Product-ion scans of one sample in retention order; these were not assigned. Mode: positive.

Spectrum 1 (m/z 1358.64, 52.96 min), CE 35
734.831 (100.0%)
1168.645 (58.4%)
1343.380 (50.4%)

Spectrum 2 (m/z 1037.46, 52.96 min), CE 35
374.077 (8.1%)
433.139 (12.1%)
447.547 (7.3%)
683.775 (11.9%)
757.625 (18.5%)
799.750 (15.8%)
936.673 (9.2%)
951.607 (10.9%)
983.620 (8.4%)
1011.156 (100.0%)

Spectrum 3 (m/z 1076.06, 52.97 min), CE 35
719.097 (22.4%)
743.229 (22.9%)
754.602 (26.3%)
785.816 (34.1%)
826.117 (46.4%)
918.624 (18.7%)
922.086 (37.8%)
1009.296 (80.8%)
1043.592 (20.8%)
1056.751 (100.0%)

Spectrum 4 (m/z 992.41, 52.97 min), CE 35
865.731 (14.5%)
882.136 (38.6%)
898.801 (14.2%)
911.908 (30.0%)
929.337 (30.9%)
939.287 (30.7%)
952.816 (15.8%)
955.787 (100.0%)
965.819 (14.8%)
968.308 (30.0%)

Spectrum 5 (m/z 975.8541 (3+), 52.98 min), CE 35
898.915 (29.4%)
936.974 (100.0%)
1092.568 (32.0%)
1243.332 (39.1%)
1348.544 (55.3%)
1864.552 (25.0%)
1972.484 (24.5%)
1976.645 (38.1%)
1992.780 (29.0%)
1997.095 (36.6%)

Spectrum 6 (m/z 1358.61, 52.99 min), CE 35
558.629 (32.3%)
1340.986 (100.0%)

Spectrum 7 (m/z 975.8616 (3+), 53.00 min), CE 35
887.979 (47.4%)
936.844 (56.2%)
994.266 (53.2%)
1092.765 (71.0%)
1348.285 (100.0%)
1898.790 (87.8%)
1933.535 (48.5%)
1990.530 (56.2%)
1991.471 (85.3%)
1992.599 (55.1%)

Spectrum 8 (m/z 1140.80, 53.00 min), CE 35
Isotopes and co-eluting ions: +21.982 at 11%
661.473 (41.0%)
810.666 (19.1%)
959.574 (21.0%)
979.485 (12.5%)
985.710 (45.2%)
1046.345 (50.9%)
1047.428 (100.0%)
1077.334 (31.9%)
1104.666 (34.9%)
1105.490 (14.9%)

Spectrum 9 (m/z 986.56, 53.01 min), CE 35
682.434 (34.5%)
725.196 (41.6%)
754.027 (29.5%)
792.282 (49.3%)
867.811 (53.5%)
889.992 (54.6%)
912.138 (43.6%)
929.312 (32.2%)
936.906 (31.1%)
966.234 (100.0%)

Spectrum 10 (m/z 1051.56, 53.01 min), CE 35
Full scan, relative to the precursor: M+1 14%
495.419 (10.1%)
567.357 (24.0%)
576.227 (100.0%)
623.532 (20.2%)
668.502 (35.1%)
841.105 (80.7%)
890.931 (50.4%)
1033.325 (90.9%)

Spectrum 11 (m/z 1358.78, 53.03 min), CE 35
554.968 (14.8%)
870.267 (69.8%)
1074.019 (100.0%)
1150.675 (19.9%)
1260.086 (45.3%)

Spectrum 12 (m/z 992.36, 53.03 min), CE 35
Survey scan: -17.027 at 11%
441.330 (46.0%)
492.465 (74.3%)
865.072 (55.0%)
888.262 (100.0%)
906.595 (44.8%)
931.804 (48.9%)
954.494 (54.9%)
965.766 (64.8%)
973.643 (47.9%)
975.643 (92.5%)

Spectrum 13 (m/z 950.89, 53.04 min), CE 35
722.743 (11.2%)
887.542 (100.0%)
888.513 (18.7%)
899.672 (32.9%)
906.924 (43.9%)
912.422 (26.9%)
916.373 (11.9%)
925.065 (35.4%)
930.083 (33.5%)
931.521 (25.1%)

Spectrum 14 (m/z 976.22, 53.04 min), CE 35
503.777 (26.0%)
731.006 (57.6%)
882.810 (24.9%)
890.104 (47.1%)
898.898 (64.3%)
909.612 (34.0%)
937.157 (100.0%)
941.193 (25.7%)
947.879 (27.0%)
954.589 (40.4%)

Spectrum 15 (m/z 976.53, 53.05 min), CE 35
633.490 (13.7%)
731.600 (55.8%)
742.624 (26.2%)
883.226 (13.6%)
898.707 (12.7%)
899.642 (15.7%)
916.783 (18.4%)
937.059 (100.0%)
941.286 (24.7%)
960.103 (44.5%)

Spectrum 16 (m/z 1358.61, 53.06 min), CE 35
1325.413 (100.0%)

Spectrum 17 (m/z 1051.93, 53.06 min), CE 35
606.150 (100.0%)
731.791 (35.6%)
768.794 (16.5%)
792.344 (24.1%)
804.672 (12.5%)
805.394 (42.6%)
806.546 (43.9%)
929.271 (23.2%)
1018.782 (61.2%)
1037.453 (17.0%)

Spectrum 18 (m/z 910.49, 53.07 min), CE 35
516.762 (17.2%)
672.600 (44.9%)
748.587 (15.6%)
754.425 (59.2%)
816.866 (23.1%)
825.890 (69.4%)
855.571 (100.0%)
856.239 (47.6%)
861.837 (59.0%)
900.399 (49.8%)

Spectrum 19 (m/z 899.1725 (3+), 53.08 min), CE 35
1918.559 (15.8%)
1943.715 (41.5%)
1947.555 (34.3%)
1970.666 (14.1%)
1971.456 (27.5%)
1983.708 (18.5%)
1992.397 (11.8%)
1994.980 (12.4%)
1997.859 (14.6%)
1999.300 (100.0%)

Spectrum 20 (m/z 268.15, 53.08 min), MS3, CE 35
212.031 (100.0%)
252.251 (6.6%)

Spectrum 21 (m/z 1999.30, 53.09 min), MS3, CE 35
1896.310 (33.0%)
1942.774 (23.4%)
1945.104 (21.9%)
1946.686 (17.9%)
1947.341 (58.8%)
1951.481 (20.5%)
1955.546 (20.8%)
1964.356 (21.5%)
1967.222 (23.6%)
1973.439 (100.0%)

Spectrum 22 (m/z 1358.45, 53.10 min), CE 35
927.954 (10.5%)
1063.726 (52.4%)
1076.280 (100.0%)
1145.480 (23.4%)
1193.787 (11.8%)
1277.653 (13.0%)

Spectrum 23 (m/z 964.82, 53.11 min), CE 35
602.004 (54.3%)
646.073 (36.4%)
781.617 (71.0%)
856.138 (66.4%)
892.610 (39.7%)
900.553 (40.7%)
917.422 (50.7%)
921.154 (42.0%)
937.390 (41.9%)
945.197 (100.0%)

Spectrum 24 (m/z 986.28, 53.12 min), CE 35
754.096 (41.4%)
801.988 (35.2%)
863.624 (68.8%)
881.713 (45.8%)
942.662 (27.8%)
959.526 (65.1%)
961.321 (33.9%)
964.322 (38.8%)
967.231 (27.5%)
969.526 (100.0%)

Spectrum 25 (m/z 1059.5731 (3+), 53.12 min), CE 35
1020.963 (10.1%)
1369.440 (9.8%)
1474.437 (13.6%)
1893.507 (8.7%)
1922.360 (17.5%)
1931.812 (18.8%)
1960.029 (9.9%)
1971.651 (20.0%)
1984.896 (13.9%)
1998.752 (100.0%)

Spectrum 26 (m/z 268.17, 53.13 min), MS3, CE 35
212.131 (100.0%)
252.194 (6.7%)

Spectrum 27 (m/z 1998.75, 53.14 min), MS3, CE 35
1928.833 (33.6%)
1936.366 (24.0%)
1940.651 (38.4%)
1942.297 (33.7%)
1945.645 (8.5%)
1977.913 (25.4%)
1985.129 (8.4%)
1991.327 (100.0%)
1994.252 (43.7%)
1996.462 (73.6%)

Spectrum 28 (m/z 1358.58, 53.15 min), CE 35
811.401 (51.0%)
1151.906 (22.6%)
1172.104 (25.7%)
1252.052 (100.0%)
1258.917 (58.0%)

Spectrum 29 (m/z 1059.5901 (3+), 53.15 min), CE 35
1020.603 (19.7%)
1368.771 (33.3%)
1474.075 (31.1%)
1914.570 (32.1%)
1918.245 (18.4%)
1971.504 (27.8%)
1978.798 (17.3%)
1988.365 (22.1%)
1993.893 (100.0%)
1995.926 (51.1%)

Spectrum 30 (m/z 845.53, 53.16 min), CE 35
654.576 (20.2%)
717.244 (19.8%)
774.108 (38.6%)
776.376 (60.0%)
801.088 (29.9%)
812.539 (100.0%)
814.282 (46.7%)
817.266 (72.4%)
824.566 (27.3%)
826.233 (47.0%)

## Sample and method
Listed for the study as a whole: food metagenome, blank sample
Mass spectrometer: LTQ-FT (Thermo Fisher Scientific)
This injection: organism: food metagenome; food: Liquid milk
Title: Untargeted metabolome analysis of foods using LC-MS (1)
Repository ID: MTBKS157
